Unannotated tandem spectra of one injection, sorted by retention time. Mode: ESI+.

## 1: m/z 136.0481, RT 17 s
62.9820 32
79.0543 6
84.9598 8
91.0542 226
117.9900 11
119.0491 112
121.0884 36
125.1602 6
131.0189 22
136.0481 999

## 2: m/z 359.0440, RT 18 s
62.9821 79
132.0031 93
199.9905 194
204.0243 145
255.0326 76
257.0482 88
269.0482 546
287.0588 175
301.0379 134
359.0438 999

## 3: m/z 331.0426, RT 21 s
56.9653 378
199.0752 225
217.0862 130
225.0547 613
243.0651 722
261.0759 160
269.0442 378
287.0547 999
305.0651 335
331.0471 559

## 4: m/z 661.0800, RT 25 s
58.0656 101
60.9831 34
72.0812 49
108.9419 41
315.0792 999
316.0802 178
368.9974 87
405.0127 55
546.0607 47
661.0861 56

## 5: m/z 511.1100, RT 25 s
153.1198 36
225.0553 65
243.0655 204
258.8324 36
269.0440 73
287.0535 327
305.0642 55
313.9926 45
331.0450 999

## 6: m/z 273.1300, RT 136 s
58.0656 226
81.0703 35
123.1162 26
127.9650 22
273.1306 999

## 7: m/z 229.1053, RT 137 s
157.0830 73
211.1260 141
229.1048 999

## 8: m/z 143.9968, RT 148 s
83.9300 48
84.9379 43
84.9598 999
97.0077 204
102.9482 95
102.9703 221
120.0236 436
120.9807 97
121.9664 96
122.0193 714

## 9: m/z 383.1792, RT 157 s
86.0968 68
220.1332 389
340.1729 122
383.1788 999

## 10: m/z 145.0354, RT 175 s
62.9295 22
84.9598 107
97.0077 88
102.9704 25
121.9662 104
122.0193 999

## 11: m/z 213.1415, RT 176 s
88.0757 232
117.8905 55
129.0480 143
131.9298 269
141.0005 134
145.0429 405
149.9406 999
195.1316 67
213.1420 984

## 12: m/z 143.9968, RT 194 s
78.9972 55
84.9598 999
97.0077 215
102.9482 72
102.9702 230
120.0236 529
120.9651 31
120.9809 88
121.9660 177
122.0193 966

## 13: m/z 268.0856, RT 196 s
128.8379 72
227.0589 630
245.0694 999
263.0802 542

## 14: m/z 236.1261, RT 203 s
61.9036 53
63.0633 59
63.0670 54
84.8847 59
102.0550 120
106.1000 71
172.9521 154
236.1261 999

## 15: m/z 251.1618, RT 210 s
63.0246 36
68.0494 33
165.9079 44
251.1615 999

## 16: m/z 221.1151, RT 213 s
58.0657 44
84.9599 64
91.9126 64
95.9044 47
103.0657 46
119.0491 56
136.9209 58
155.9744 76
156.9692 330
221.1148 999

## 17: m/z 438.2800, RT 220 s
129.1668 52
136.9233 55
230.0267 50
230.7841 54
237.1827 52
261.9701 59
274.2163 354
292.2245 63
338.8434 59
438.2850 999

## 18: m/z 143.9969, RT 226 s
79.0180 129
84.9598 878
88.0233 125
97.0076 216
102.9703 198
120.0236 500
120.9650 57
120.9807 67
121.9663 280
122.0192 999

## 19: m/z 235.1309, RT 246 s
61.9809 59
88.9921 65
102.0550 135
154.8488 60
170.9137 67
177.0531 68
188.9247 262
193.9300 538
211.9397 641
235.1304 999

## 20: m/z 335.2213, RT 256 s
69.0702 568
71.0858 999
91.0543 338
99.0806 678
117.0699 523
139.1116 671
157.1010 325
161.0959 463
317.2102 322
335.2192 537

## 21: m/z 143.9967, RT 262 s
62.9293 79
79.0181 89
84.9598 700
97.0075 176
102.9703 192
103.9555 43
120.0236 385
120.9807 70
121.9661 463
122.0192 999

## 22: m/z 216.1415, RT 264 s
71.0775 38
92.0525 173
92.9004 81
133.9267 297
151.9374 999
169.9491 43
174.9553 55
176.1463 82
216.1414 803

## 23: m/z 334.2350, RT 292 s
105.0698 660
224.1258 57
334.2359 999

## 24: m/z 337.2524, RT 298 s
85.0649 46
91.0583 38
105.0696 51
183.1163 54
209.1326 774
210.1348 47
225.1600 39
227.1430 359
319.2425 534
337.2550 999

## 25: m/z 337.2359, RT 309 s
112.0398 999

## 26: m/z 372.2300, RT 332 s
186.1861 79
208.1305 333
230.1213 98
268.2638 624
269.2667 319
325.7888 73
336.2506 999
351.8030 68

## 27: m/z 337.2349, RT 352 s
50.0612 37
51.9086 43
337.2337 999

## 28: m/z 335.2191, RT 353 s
81.0697 25
91.9102 27
109.9580 22
113.1075 29
129.9398 24
335.2163 999

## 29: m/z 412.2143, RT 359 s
98.9664 50
234.2631 59
245.0477 64
272.9164 60
335.1657 105
349.1450 72
353.1774 271
357.3786 63
371.1877 999
389.2002 680

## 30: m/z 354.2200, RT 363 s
68.9294 62
128.0705 440
195.7687 67
218.8672 148
276.8718 115
308.8995 126
318.2408 999
319.2421 134

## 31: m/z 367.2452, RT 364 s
152.1192 62
237.1894 52
264.9875 220
324.0013 199
367.2447 999

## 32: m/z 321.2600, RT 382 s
64.0487 120
81.0701 205
103.0838 131
127.1124 143
151.9343 162
246.8570 173
256.8418 363
274.8518 999
318.9279 192
321.2583 971

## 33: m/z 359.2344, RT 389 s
103.9107 21
161.9757 28
279.9307 23
284.0995 23
285.7872 26
320.2190 40
320.2556 999
321.2594 419
322.2608 108
359.2316 27

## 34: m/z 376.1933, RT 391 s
72.9374 41
161.0081 30
300.9048 34
331.1357 46
333.1503 254
335.1663 999
336.1678 46
351.1617 32
353.1768 417
354.1824 32

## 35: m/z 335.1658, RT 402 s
51.9188 43
60.8966 41
72.9373 69
90.9478 66
229.2381 54
251.0743 63
333.1515 284
335.1663 999

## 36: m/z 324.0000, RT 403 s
158.9590 96
181.9515 97
196.9977 130
198.9535 267
212.9694 232
227.2657 59
239.0086 217
264.9881 999
282.9998 102
324.0000 148

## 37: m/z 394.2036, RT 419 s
84.0858 28
141.1484 29
261.9532 40
291.1084 27
351.1610 105
353.1772 463
369.1728 43
370.1759 53
371.1878 999
372.1917 97

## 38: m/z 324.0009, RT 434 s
112.9294 79
158.9588 90
196.9982 81
198.9538 200
238.0006 77
239.0093 90
264.9882 999
282.9971 76
291.1954 90
324.0012 169

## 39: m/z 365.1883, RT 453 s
279.1035 150
281.1197 285
283.1344 109
297.1137 77
299.1297 258
301.1455 999
302.1479 67
319.1564 860
320.1599 55
337.1670 72

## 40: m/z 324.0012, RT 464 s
158.9592 76
181.9507 149
196.9985 223
198.9535 254
212.9699 156
239.0092 177
264.9877 999
281.9908 177
282.9981 160
324.0013 263

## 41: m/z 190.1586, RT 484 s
50.0197 41
97.0940 51
129.0412 45
144.9800 60
146.9828 52
149.0234 625
167.9511 116
190.1590 999

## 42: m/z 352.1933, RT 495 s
70.9583 63
72.9375 61
307.1351 274
309.1515 281
311.1669 198
325.1471 53
327.1595 336
329.1770 999
330.1817 62
347.1881 508

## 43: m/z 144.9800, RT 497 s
62.9295 191
103.9555 115
121.9661 999
144.9821 28

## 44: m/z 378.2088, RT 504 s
218.8688 57
331.1349 40
331.9125 39
333.1508 136
335.1662 610
337.1819 999
338.1846 63
353.1766 62
355.1933 946
356.1953 54

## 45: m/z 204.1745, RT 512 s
72.9373 83
90.9476 37
112.9667 25
113.9637 999
131.9742 505
154.9902 79
204.1747 283

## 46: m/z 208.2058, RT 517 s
84.9597 32
115.9641 109
117.9595 599
126.9566 24
133.9742 34
135.9698 192
144.9668 43
149.0597 144
185.9975 30
208.2061 999

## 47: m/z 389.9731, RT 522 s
132.0032 926
146.0189 426
204.9414 225
273.9618 493
279.0034 427
291.9726 999
301.9928 599
321.9838 299
345.9821 530
389.9735 491

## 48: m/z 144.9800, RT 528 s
62.9294 198
103.9555 132
121.9661 999
144.9821 27

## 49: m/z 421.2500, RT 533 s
99.0890 54
139.8464 60
157.0208 56
335.1684 108
337.1832 119
339.1983 258
353.9042 55
355.1934 211
357.2087 999
375.2192 411

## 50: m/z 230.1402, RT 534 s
63.9906 45
96.9265 49
107.9332 52
113.0965 46
148.0872 52
191.9345 51
211.1270 83
230.1405 999

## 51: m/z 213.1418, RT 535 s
90.9032 107
129.0477 90
131.9297 370
145.0426 94
148.9438 37
149.9404 999
167.9509 73
172.9563 61
195.1307 58
213.1414 297

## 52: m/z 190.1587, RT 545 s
89.0517 15
90.0180 14
121.0286 21
147.0921 16
149.0233 448
173.0831 16
190.1590 999

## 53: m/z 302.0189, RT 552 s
70.0653 202
72.9370 55
90.9477 59
99.9476 61
112.0995 999
116.9502 77
302.0195 109

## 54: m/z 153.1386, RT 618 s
86.0614 44
89.0021 102
98.0072 59
104.0054 39
114.9021 43
153.1386 999

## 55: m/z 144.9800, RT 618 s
62.9295 198
103.9556 105
121.9662 999
144.9822 34

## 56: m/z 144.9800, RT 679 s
62.9295 185
103.9555 104
121.9661 999
144.9822 35

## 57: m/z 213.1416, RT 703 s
90.9031 26
129.0476 158
131.0273 47
131.9295 153
145.0427 294
149.9405 337
179.0995 32
195.1312 142
197.1103 47
213.1417 999

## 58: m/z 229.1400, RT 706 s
153.1389 61
179.0064 33
180.0018 28
207.0013 74
207.0194 36
211.1261 999
212.1283 82
229.1369 215

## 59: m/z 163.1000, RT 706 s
62.9294 99
72.9374 306
90.9476 156
113.9636 999
121.9661 419
122.0710 84
131.9742 522
139.9767 153
140.9907 136
163.0976 909

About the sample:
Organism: Rattus norvegicus
Acquired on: Q Exactive
Preparation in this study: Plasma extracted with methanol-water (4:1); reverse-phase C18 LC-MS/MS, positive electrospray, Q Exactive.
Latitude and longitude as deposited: 40.10 N, 102.50 W
Method: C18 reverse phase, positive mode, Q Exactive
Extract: methanol-water (4:1)
Strain: Sprague-Dawley
Material: blood plasma
Treatment: control diet
Time: day 60
Light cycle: circadian disruption
Project: ONR Primary - Rat - plasma
Accession: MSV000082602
